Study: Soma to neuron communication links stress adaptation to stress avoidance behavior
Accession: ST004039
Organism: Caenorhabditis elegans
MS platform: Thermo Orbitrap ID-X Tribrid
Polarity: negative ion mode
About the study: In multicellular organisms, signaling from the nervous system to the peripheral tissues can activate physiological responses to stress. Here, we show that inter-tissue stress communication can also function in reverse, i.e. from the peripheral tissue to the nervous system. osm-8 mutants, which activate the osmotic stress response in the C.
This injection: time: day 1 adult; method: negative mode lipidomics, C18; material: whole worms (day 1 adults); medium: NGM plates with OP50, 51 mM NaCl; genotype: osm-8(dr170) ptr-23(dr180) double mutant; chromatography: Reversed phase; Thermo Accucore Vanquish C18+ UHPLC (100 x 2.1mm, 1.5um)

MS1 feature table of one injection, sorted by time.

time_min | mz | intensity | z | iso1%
15.86 | 796.546 | 2.2e5 | 1 | 63
15.86 | 702.516 | 1.4e5 | - | -
15.86 | 517.302 | 1.2e5 | - | -
15.86 | 1498.120 | 1.2e5 | - | -
15.86 | 1462.112 | 1.2e5 | - | -
15.86 | 575.343 | 7.5e4 | - | -
15.86 | 257.239 | 6.0e4 | - | -
15.86 | 330.164 | 5.6e4 | - | -
15.86 | 463.328 | 5.4e4 | - | -
15.86 | 497.384 | 5.0e4 | - | -
15.86 | 258.143 | 4.9e4 | - | -
15.86 | 455.374 | 4.9e4 | - | -
15.86 | 427.270 | 4.8e4 | - | -
15.88 | 834.562 | 2.4e5 | 1 | 61
15.88 | 589.323 | 7.1e4 | - | -
15.88 | 537.488 | 7.0e4 | - | -
15.88 | 455.228 | 6.6e4 | - | -
15.88 | 485.275 | 5.9e4 | - | -
15.88 | 281.103 | 5.1e4 | - | -
15.88 | 513.307 | 5.0e4 | - | -
15.88 | 559.276 | 4.6e4 | - | -
15.88 | 561.255 | 4.3e4 | - | -
15.91 | 689.536 | 3.0e5 | - | -
15.91 | 849.669 | 1.3e5 | 1 | 77
15.91 | 294.179 | 4.9e4 | - | -
15.91 | 349.187 | 4.8e4 | - | -
15.93 | 689.567 | 2.0e5 | 1 | 42
15.93 | 954.640 | 1.8e5 | - | -
15.93 | 817.643 | 1.3e5 | - | -
15.93 | 662.549 | 1.3e5 | - | -
15.93 | 772.631 | 9.8e4 | - | -
15.93 | 1487.189 | 7.6e4 | 1 | 94
15.93 | 831.607 | 6.0e4 | - | -
15.93 | 391.233 | 5.7e4 | - | -
15.96 | 757.618 | 6.8e4 | - | -
15.96 | 886.654 | 6.7e4 | - | -
15.96 | 441.213 | 6.6e4 | - | -
15.96 | 431.265 | 6.0e4 | - | -
15.96 | 325.275 | 5.8e4 | - | -
15.96 | 818.626 | 5.6e4 | - | -
15.96 | 513.270 | 5.5e4 | - | -
15.96 | 405.249 | 4.7e4 | - | -
15.96 | 258.106 | 4.7e4 | - | -
15.96 | 561.328 | 4.4e4 | - | -
15.96 | 547.239 | 4.2e4 | - | -
15.99 | 834.633 | 1.6e5 | - | -
15.99 | 802.596 | 1.4e5 | 1 | 68
15.99 | 807.615 | 9.3e4 | - | -
15.99 | 786.555 | 5.4e4 | - | -
16.01 | 777.586 | 2.9e5 | - | -
16.01 | 758.578 | 1.8e5 | - | -
16.01 | 864.687 | 1.2e5 | - | -
16.01 | 367.249 | 5.5e4 | - | -
16.04 | 311.114 | 5.1e4 | - | -
16.04 | 415.161 | 5.0e4 | - | -
16.06 | 893.695 | 3.8e5 | 1 | 51
16.06 | 680.583 | 2.2e5 | - | -
16.06 | 459.296 | 5.4e4 | - | -
16.09 | 716.601 | 2.5e5 | - | -
16.09 | 799.565 | 7.5e4 | - | -
16.09 | 521.260 | 6.8e4 | - | -
16.11 | 944.612 | 3.7e5 | 1 | 71
16.11 | 930.688 | 2.1e5 | - | -
16.11 | 1068.901 | 1.6e5 | - | -
16.11 | 814.595 | 1.5e5 | - | -
16.11 | 311.186 | 1.3e5 | - | -
16.11 | 481.229 | 8.4e4 | - | -
16.11 | 432.232 | 7.4e4 | - | -
16.11 | 334.159 | 5.6e4 | - | -
16.11 | 427.342 | 4.7e4 | - | -
16.11 | 577.323 | 4.4e4 | - | -
16.11 | 401.291 | 4.4e4 | - | -
16.11 | 539.271 | 4.3e4 | - | -
16.14 | 830.627 | 2.4e5 | 1 | 72
16.14 | 922.653 | 1.9e5 | - | -
16.14 | 407.192 | 1.2e5 | - | -
16.14 | 257.176 | 9.2e4 | - | -
16.14 | 374.190 | 8.1e4 | - | -
16.14 | 463.255 | 8.0e4 | - | -
16.14 | 862.645 | 7.1e4 | - | -
16.14 | 507.244 | 6.0e4 | - | -
16.14 | 509.260 | 5.9e4 | - | -
16.14 | 466.310 | 5.7e4 | - | -
16.14 | 589.286 | 5.2e4 | - | -
16.14 | 281.176 | 5.0e4 | - | -
16.14 | 607.333 | 5.0e4 | - | -
16.16 | 796.546 | 3.3e5 | 1 | 44
16.16 | 639.520 | 2.1e5 | 1 | 35
16.16 | 813.645 | 1.9e5 | 1 | 61
16.16 | 585.329 | 1.8e5 | - | -
16.16 | 943.671 | 1.7e5 | 1 | 58
16.16 | 834.622 | 1.4e5 | - | -
16.16 | 864.643 | 5.9e4 | - | -
16.16 | 421.244 | 5.4e4 | - | -
16.16 | 397.259 | 4.7e4 | - | -
16.16 | 397.296 | 4.6e4 | - | -
16.16 | 497.385 | 4.3e4 | - | -
16.19 | 798.562 | 1.5e5 | - | -
16.19 | 537.489 | 1.5e5 | - | -
16.19 | 727.552 | 1.5e5 | - | -
